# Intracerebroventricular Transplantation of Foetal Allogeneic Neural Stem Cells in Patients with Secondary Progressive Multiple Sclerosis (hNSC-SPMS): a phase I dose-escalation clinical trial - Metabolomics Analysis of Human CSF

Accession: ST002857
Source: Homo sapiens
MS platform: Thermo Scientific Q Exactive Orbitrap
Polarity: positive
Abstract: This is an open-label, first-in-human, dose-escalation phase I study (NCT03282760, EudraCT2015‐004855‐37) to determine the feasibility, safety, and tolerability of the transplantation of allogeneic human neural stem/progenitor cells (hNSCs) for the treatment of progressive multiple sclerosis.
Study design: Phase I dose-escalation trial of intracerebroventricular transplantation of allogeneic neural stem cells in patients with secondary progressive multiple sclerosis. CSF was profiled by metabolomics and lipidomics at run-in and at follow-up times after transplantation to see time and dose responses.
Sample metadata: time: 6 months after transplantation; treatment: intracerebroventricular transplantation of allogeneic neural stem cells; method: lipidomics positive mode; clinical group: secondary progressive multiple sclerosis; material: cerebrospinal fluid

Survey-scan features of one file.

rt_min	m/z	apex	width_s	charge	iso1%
0.36	450.9493	2.5e5	6	-	-
0.36	762.9308	2.5e5	4	-	-
0.36	554.9993	2.3e5	5	-	-
0.36	452.9859	2.1e5	5	-	-
0.36	948.9831	2.1e5	6	-	-
0.36	184.9773	2.1e5	5	-	-
0.36	395.0275	2.1e5	6	-	-
0.36	805.0421	2.0e5	6	-	-
0.36	530.8730	2.0e5	5	-	-
0.36	530.9563	2.0e5	5	-	-
0.36	418.9886	1.9e5	7	-	-
0.36	616.9924	1.9e5	5	-	-
0.36	228.0215	1.7e5	10	-	-
0.36	844.9352	1.6e5	6	-	-
0.36	577.0108	1.5e5	5	-	-
0.36	698.9943	1.4e5	5	-	-
0.36	328.9983	1.2e5	6	-	-
0.38	472.9396	2.7e5	5	-	-
0.38	633.1498	2.6e5	22	1	53
0.38	554.9424	2.5e5	6	-	-
0.38	254.9827	2.5e5	9	-	-
0.38	554.9168	2.4e5	5	-	-
0.38	390.9364	2.4e5	5	-	-
0.38	500.9917	2.3e5	6	-	-
0.38	582.9949	2.1e5	6	-	-
0.38	286.8598	2.0e5	5	-	-
0.38	808.9383	1.9e5	5	-	-
0.38	612.9009	1.8e5	5	-	-
0.38	636.9452	1.5e5	5	-	-
0.38	266.1721	1.2e5	5	-	-
0.38	406.9677	9.6e4	5	-	-
0.40	441.2244	1.8e5	7	-	-
0.40	287.0169	1.4e5	6	-	-
0.40	304.9621	9.9e4	6	-	-
0.40	413.2659	8.8e4	19	-	-
0.42	575.1050	2.5e5	28	1	54
0.42	334.2349	1.9e5	6	-	-
0.42	236.1618	1.7e5	6	-	-
0.42	264.1932	1.5e5	4	-	-
0.42	341.0335	1.4e5	6	-	-
0.42	286.9963	1.3e5	22	-	-
0.42	352.9679	1.1e5	11	-	-
0.42	397.1409	1.0e5	9	-	-
0.42	483.2715	6.8e4	24	-	-
0.44	298.1778	1.9e5	6	-	-
0.44	649.1235	1.2e5	17	1	58
0.44	204.9933	6.6e4	13	-	-
0.44	302.9739	6.2e4	39	-	-
0.44	251.1806	6.2e4	10	-	-
0.46	427.0678	6.5e4	9	-	-
0.46	516.9738	6.1e4	21	-	-
0.46	297.0064	5.8e4	9	-	-
0.46	147.1127	5.8e4	15	-	-
0.46	211.1692	4.7e4	10	-	-
0.46	680.9801	4.4e4	13	-	-
0.46	331.9545	3.7e4	6	-	-
0.46	556.9948	3.7e4	5	-	-
0.46	272.0172	3.0e4	15	-	-
0.48	501.0862	2.4e5	20	1	39
0.48	502.3159	2.3e5	5	1	29
0.48	519.1963	1.8e5	4	-	-
0.48	249.0015	1.2e5	41	-	-
0.48	739.0211	1.2e5	14	-	-
0.48	295.1173	9.0e4	5	-	-
0.48	163.0752	8.2e4	6	-	-
0.48	461.2724	7.8e4	8	-	-
0.48	598.9773	7.3e4	15	-	-
0.48	821.0238	7.0e4	12	-	-
0.48	754.9981	5.5e4	13	-	-
0.48	413.0898	4.7e4	9	-	-
0.48	288.0296	4.4e4	6	-	-
0.48	529.2911	4.3e4	6	-	-
0.48	903.0246	3.9e4	6	-	-
0.48	165.0008	3.8e4	26	-	-
0.48	844.9840	3.5e4	9	-	-
0.48	263.9850	2.7e4	14	-	-
0.51	575.0158	2.4e5	18	1	33
0.51	508.9901	2.4e5	22	1	13
0.51	590.9928	1.4e5	15	-	-
0.51	672.9955	8.3e4	15	-	-
0.51	304.0080	3.1e4	40	-	-
0.51	271.2263	3.1e4	40	-	-
0.51	614.9536	3.0e4	18	-	-
0.53	657.0183	1.4e5	17	1	41
0.55	353.0696	1.1e5	8	-	-
0.55	363.9548	6.9e4	37	-	-
0.55	192.1381	5.4e4	8	-	-
0.55	699.0066	2.8e4	13	-	-
0.55	290.9778	2.2e4	18	-	-
0.57	248.0045	1.1e5	39	-	-
0.57	241.1407	9.4e4	8	-	-
0.57	183.0115	5.9e4	43	-	-
0.57	281.9518	4.2e4	43	-	-
0.57	617.0041	4.0e4	15	-	-
0.57	336.2505	3.7e4	15	-	-
0.57	289.9805	2.6e4	40	-	-
0.57	223.1692	2.3e4	7	-	-
0.57	181.0714	2.1e4	6	-	-
0.57	171.1127	2.0e4	10	-	-
0.59	206.0274	1.1e5	45	-	-
0.59	222.0050	8.3e4	46	-	-
0.59	241.0359	6.9e4	45	-	-
0.59	370.9952	4.6e4	28	-	-
0.59	415.0523	4.3e4	8	-	-
0.59	489.0707	3.5e4	5	-	-
0.59	422.2873	2.3e4	10	-	-
0.59	206.9888	1.8e4	9	-	-
0.61	426.9870	2.0e5	29	-	-
0.61	355.0280	1.4e5	9	1	22
0.61	415.1513	6.3e4	12	-	-
0.61	225.1484	6.3e4	9	-	-
0.61	535.0018	5.2e4	17	-	-
0.61	406.2927	2.2e4	12	-	-
0.64	330.0085	1.6e5	36	-	-
0.64	288.9919	1.3e5	37	1	14
0.64	452.9981	8.1e4	18	-	-
0.64	505.1983	5.4e4	15	-	-
0.64	198.9889	5.1e4	43	-	-
0.64	435.0550	3.2e4	5	-	-
0.64	358.0659	2.6e4	5	-	-
0.66	276.1934	6.7e4	9	-	-
0.66	286.0366	6.4e4	6	-	-
0.66	327.0078	6.0e4	8	-	-
0.66	407.1013	5.5e4	5	-	-
0.66	360.9581	4.9e4	30	-	-
0.66	287.0346	4.8e4	8	-	-
0.66	348.9898	4.6e4	8	-	-
0.66	362.9567	3.1e4	39	-	-
0.66	237.1848	2.9e4	9	-	-
0.66	369.2621	2.7e4	17	-	-
0.68	323.0646	2.6e5	8	1	25
0.68	309.2057	2.5e5	6	-	-
0.68	345.0465	1.1e5	8	1	32
0.68	279.0299	1.0e5	8	-	-
0.68	339.0424	8.0e4	8	-	-
0.68	301.0118	4.6e4	6	-	-
0.68	457.1984	4.5e4	21	-	-
0.68	367.0411	4.5e4	8	-	-
0.68	385.1192	4.2e4	6	-	-
0.68	326.0644	3.9e4	8	-	-
0.68	221.1173	3.5e4	9	-	-
0.68	140.9857	1.9e4	6	-	-
0.70	294.2426	5.1e4	30	-	-
0.70	568.9990	2.5e4	27	-	-
0.70	553.0209	2.4e4	31	-	-
0.72	209.1534	4.5e4	11	-	-
0.72	367.2452	4.1e4	17	-	-
0.72	316.2247	3.4e4	5	-	-
0.72	153.1022	2.2e4	38	-	-
0.74	271.0481	2.5e5	8	-	-
0.74	228.0210	2.3e5	8	-	-
0.74	250.0555	1.5e5	8	-	-
0.74	229.0189	1.5e5	8	-	-
0.74	230.0005	1.4e5	6	-	-
0.74	137.7192	1.3e5	6	-	-
0.74	252.0348	1.1e5	8	-	-
0.74	375.0302	1.1e5	5	-	-
0.74	265.0896	1.0e5	9	-	-
0.74	230.9806	9.6e4	9	-	-
0.74	230.9981	8.8e4	8	-	-
0.74	253.0163	7.4e4	8	-	-
0.74	268.9787	6.9e4	8	-	-
0.74	253.9964	6.0e4	6	-	-
0.74	288.0784	5.9e4	6	-	-
0.74	192.9794	5.6e4	6	-	-
0.74	254.0140	5.6e4	5	-	-
0.74	289.0759	4.4e4	6	-	-
0.74	271.0654	3.7e4	5	-	-
0.74	268.0888	3.7e4	6	-	-
0.74	705.2111	3.1e4	36	-	-
0.74	158.1175	2.8e4	38	-	-
0.74	595.0096	2.1e4	11	-	-
0.76	289.0588	2.4e5	8	-	-
0.76	283.0474	2.2e5	8	-	-
0.76	333.1185	2.2e5	6	-	-
0.76	284.1208	2.1e5	8	-	-
0.76	285.1173	2.0e5	8	-	-
0.76	397.0831	1.8e5	6	1	29
0.76	266.0692	1.8e5	8	-	-
0.76	329.1263	1.8e5	8	-	-
0.76	338.1082	1.6e5	6	-	-
0.76	251.0368	1.5e5	8	-	-
0.76	249.0572	1.5e5	8	-	-
0.76	334.1158	1.5e5	6	-	-
0.76	331.1055	1.5e5	8	-	-
0.76	209.0114	1.1e5	9	-	-
0.76	359.1188	9.3e4	6	-	-
0.76	266.0867	9.3e4	8	-	-
0.76	302.0569	8.7e4	6	-	-
0.76	286.0990	8.4e4	8	-	-
0.76	210.9907	7.2e4	6	-	-
0.76	419.0651	7.0e4	5	-	-
0.76	287.0968	6.6e4	10	-	-
0.76	419.0777	5.8e4	6	-	-
0.76	208.0313	4.9e4	8	-	-
0.76	413.0603	4.6e4	5	-	-
0.76	308.1164	4.4e4	5	-	-
0.76	179.8770	4.1e4	6	-	-
0.76	251.2003	4.1e4	40	-	-
0.76	270.0676	3.9e4	9	-	-
0.76	209.0287	3.8e4	9	-	-
0.76	191.0003	3.7e4	8	-	-
0.76	290.0583	3.1e4	5	-	-
0.76	293.2098	2.4e4	15	-	-
0.76	612.1643	2.3e4	31	-	-
0.76	593.1572	2.2e4	26	-	-
0.76	169.1335	2.0e4	28	-	-
0.78	142.0349	1.8e5	64	1	14
0.78	295.1174	1.3e5	8	-	-
0.78	180.9783	7.2e4	75	-	-
0.78	431.0038	5.9e4	35	-	-
0.78	471.0184	4.6e4	35	-	-
0.78	188.1757	2.5e4	35	-	-
0.78	220.9710	2.4e4	35	-	-
0.81	439.1996	1.9e5	8	-	-
0.81	397.2008	1.6e5	8	-	-
0.81	446.2532	1.4e5	6	-	-
0.81	167.0484	1.2e5	61	-	-
0.81	519.1964	1.1e5	6	-	-
0.81	135.0803	9.3e4	8	-	-
0.81	488.2999	7.0e4	9	-	-
0.81	529.2909	6.8e4	6	-	-
0.81	227.1058	6.7e4	76	-	-
0.81	455.2532	5.8e4	5	-	-
0.81	516.3319	5.4e4	11	-	-
0.81	504.2961	5.2e4	6	-	-
0.81	486.9955	5.1e4	35	-	-
0.81	490.2800	4.9e4	9	-	-
0.81	299.2198	3.2e4	6	-	-
0.81	391.0124	2.5e4	18	-	-
0.81	540.1470	2.2e4	26	-	-
0.81	446.9805	2.1e4	26	-	-
0.83	206.0774	6.4e4	63	-	-
0.83	255.1929	5.4e4	5	-	-
0.83	513.0063	3.9e4	26	-	-
0.83	448.1170	3.1e4	40	-	-
0.83	304.2998	2.6e4	21	-	-
0.83	350.0016	2.2e4	27	-	-
0.83	277.2160	2.0e4	19	-	-
0.83	162.0665	1.8e4	25	-	-
0.83	208.1332	1.8e4	14	-	-
0.85	228.1594	3.6e4	43	-	-
0.85	168.1131	2.0e4	20	-	-
0.85	420.3313	1.9e4	13	-	-
0.87	172.1694	2.9e4	8	-	-
0.89	144.0324	3.0e4	51	-	-
0.89	183.0979	2.9e4	38	-	-
0.89	146.1175	2.3e4	39	-	-
0.89	148.1332	2.1e4	27	-	-
0.89	206.9889	2.0e4	20	-	-
0.91	335.1252	6.1e4	40	-	-
0.91	353.0694	5.3e4	12	-	-
0.91	431.3153	3.0e4	5	-	-
0.91	203.0933	2.5e4	35	-	-
0.94	349.0005	5.8e4	54	-	-
0.94	200.2009	5.3e4	5	-	-
0.94	505.1984	2.8e4	18	-	-
0.94	363.1562	2.2e4	21	-	-
0.94	195.0540	1.6e4	13	-	-
0.96	183.0614	1.1e5	77	-	-
0.96	486.0948	7.8e4	5	-	-
0.96	225.0718	2.1e4	9	-	-
0.96	286.2379	1.8e4	9	-	-
0.98	301.1410	1.7e5	9	1	18
0.98	318.2403	9.1e4	17	-	-
0.98	179.0763	5.3e4	63	-	-
0.98	354.3113	3.6e4	13	-	-
0.98	381.1670	2.3e4	17	-	-
0.98	297.2618	2.1e4	7	-	-
1.00	209.0809	3.6e4	16	-	-
1.00	243.1189	2.8e4	23	-	-
1.00	427.0886	2.7e4	9	-	-
1.00	300.0238	1.9e4	18	-	-
1.00	263.2371	1.4e4	5	-	-
1.02	199.0390	4.3e4	60	-	-
1.02	202.0560	3.9e4	38	-	-
1.02	569.1922	2.3e4	34	-	-
1.02	364.9788	2.2e4	20	-	-
1.02	642.2101	2.2e4	17	-	-
1.02	415.1502	1.9e4	9	-	-
1.02	218.0329	1.7e4	17	-	-
1.04	413.0729	2.6e5	10	1	28
1.04	429.0470	8.8e4	8	-	-
1.04	431.0677	4.1e4	36	1	34
1.04	158.0488	3.9e4	39	-	-
1.04	439.1874	2.7e4	12	-	-
1.04	457.1983	2.5e4	10	-	-
1.04	521.1835	2.3e4	36	-	-
1.04	743.2394	1.9e4	14	-	-
1.07	158.0125	1.1e5	40	-	-
1.07	269.2108	5.3e4	61	-	-
1.07	597.2003	3.1e4	38	-	-
1.07	379.1304	2.9e4	19	-	-
1.07	364.0165	1.7e4	13	-	-
1.07	442.2280	1.5e4	12	-	-
1.09	487.0919	1.9e5	8	1	37
1.09	503.0655	1.1e5	8	1	40
1.09	385.1194	5.4e4	8	-	-
1.09	465.1099	5.2e4	7	-	-
1.09	431.0860	4.3e4	10	-	-
1.09	448.0999	3.7e4	8	-	-
1.09	257.2111	3.4e4	5	-	-
1.09	406.2923	2.8e4	9	-	-
1.09	449.0968	2.5e4	5	-	-
1.09	260.0804	2.3e4	21	-	-
1.09	307.0626	2.3e4	25	-	-
1.09	361.1021	2.2e4	17	-	-
1.11	367.0701	5.0e4	34	1	35
1.11	331.1879	4.8e4	7	-	-
1.11	160.0454	4.2e4	39	-	-
1.11	316.2248	2.3e4	18	-	-
1.11	209.1283	1.9e4	22	-	-
1.13	389.0153	7.2e4	56	1	33
1.13	404.9929	5.7e4	34	-	-
1.13	442.3638	3.1e4	9	-	-
1.13	241.2160	2.9e4	31	-	-
1.13	201.0971	1.8e4	13	-	-
1.15	185.0822	1.8e5	99	1	14
1.15	327.2528	6.7e4	32	-	-
1.15	286.0784	3.3e4	32	-	-
1.15	377.1957	2.7e4	35	-	-
1.15	230.2477	2.5e4	19	-	-
1.17	186.0793	2.4e5	93	-	-
1.17	397.0831	2.4e5	9	1	33
1.17	413.0612	9.0e4	7	-	-
1.17	244.1030	7.5e4	76	-	-
1.17	419.0650	5.6e4	10	-	-
1.17	137.7191	5.3e4	15	-	-
1.17	166.0544	4.0e4	63	-	-
1.19	333.1185	2.7e5	9	-	-
1.19	329.1262	2.6e5	9	1	15
1.19	230.9806	2.6e5	7	-	-
1.19	153.0032	2.4e5	5	-	-
1.19	286.0990	2.4e5	7	-	-
1.19	343.0891	2.3e5	7	-	-
1.19	267.0343	2.3e5	7	-	-
1.19	266.0868	2.3e5	6	-	-
1.19	208.0312	2.3e5	6	-	-
1.19	287.0966	2.3e5	7	-	-
1.19	140.0018	2.1e5	91	-	-
1.19	133.0132	1.9e5	6	-	-
1.19	254.0139	1.8e5	6	-	-
1.19	192.9795	1.8e5	6	-	-
1.19	303.0549	1.7e5	7	-	-
1.19	288.0783	1.7e5	7	-	-
1.19	253.9964	1.6e5	6	-	-
1.19	177.1256	1.6e5	7	-	-
1.19	270.0678	1.6e5	7	-	-
1.19	334.1155	1.5e5	9	-	-
1.19	289.0758	1.5e5	6	-	-
1.19	268.0883	1.4e5	6	-	-
1.19	487.0776	1.4e5	5	-	-
1.19	272.0476	9.6e4	5	-	-
1.19	271.0655	8.8e4	7	-	-
1.19	438.6143	8.8e4	6	-	-
1.19	247.0118	8.4e4	7	-	-
1.19	396.0695	8.0e4	5	-	-
1.19	234.0068	7.7e4	5	-	-
1.19	273.0273	7.5e4	5	-	-
1.19	125.1002	7.4e4	5	-	-
1.19	291.0558	6.8e4	5	-	-
1.19	269.9775	6.8e4	6	-	-
1.19	176.9847	6.6e4	5	-	-
1.19	208.0398	6.3e4	7	-	-
1.19	178.4754	5.9e4	5	-	-
1.19	342.0712	5.9e4	47	-	-
1.19	221.1174	5.6e4	10	-	-
1.19	291.1948	5.5e4	9	-	-
1.19	392.2871	4.6e4	49	-	-
1.19	374.0799	4.1e4	31	-	-
1.19	201.0628	4.0e4	60	-	-
1.19	596.2233	3.8e4	7	-	-
1.19	239.1488	3.4e4	29	-	-
1.21	212.0807	2.7e5	5	-	-
1.21	265.0892	2.7e5	7	-	-
1.21	331.1055	2.6e5	9	-	-
1.21	194.0298	2.4e5	5	-	-
1.21	230.9981	2.4e5	7	-	-
1.21	192.0911	2.1e5	5	-	-
1.21	152.0236	2.0e5	5	-	-
1.21	266.9979	2.0e5	7	-	-
1.21	251.0030	1.9e5	5	-	-
1.21	253.0160	1.7e5	6	-	-
1.21	193.0501	1.5e5	5	-	-
1.21	170.0342	1.4e5	6	-	-
1.21	308.0254	1.2e5	6	-	-
1.21	166.0515	1.1e5	61	-	-
1.21	433.0623	1.1e5	6	-	-
1.21	255.1076	1.0e5	6	-	-
1.21	449.0493	1.0e5	5	-	-
1.21	253.1454	9.7e4	7	-	-
1.21	290.0584	9.6e4	6	-	-
1.21	171.0314	9.5e4	6	-	-
1.21	134.6396	8.7e4	6	-	-
1.21	237.0792	7.8e4	9	-	-
1.21	291.0379	7.0e4	7	-	-
1.21	558.1338	6.5e4	5	-	-
1.21	345.0670	6.5e4	6	-	-
1.21	447.1643	5.9e4	13	-	-
1.21	184.0455	5.2e4	63	-	-
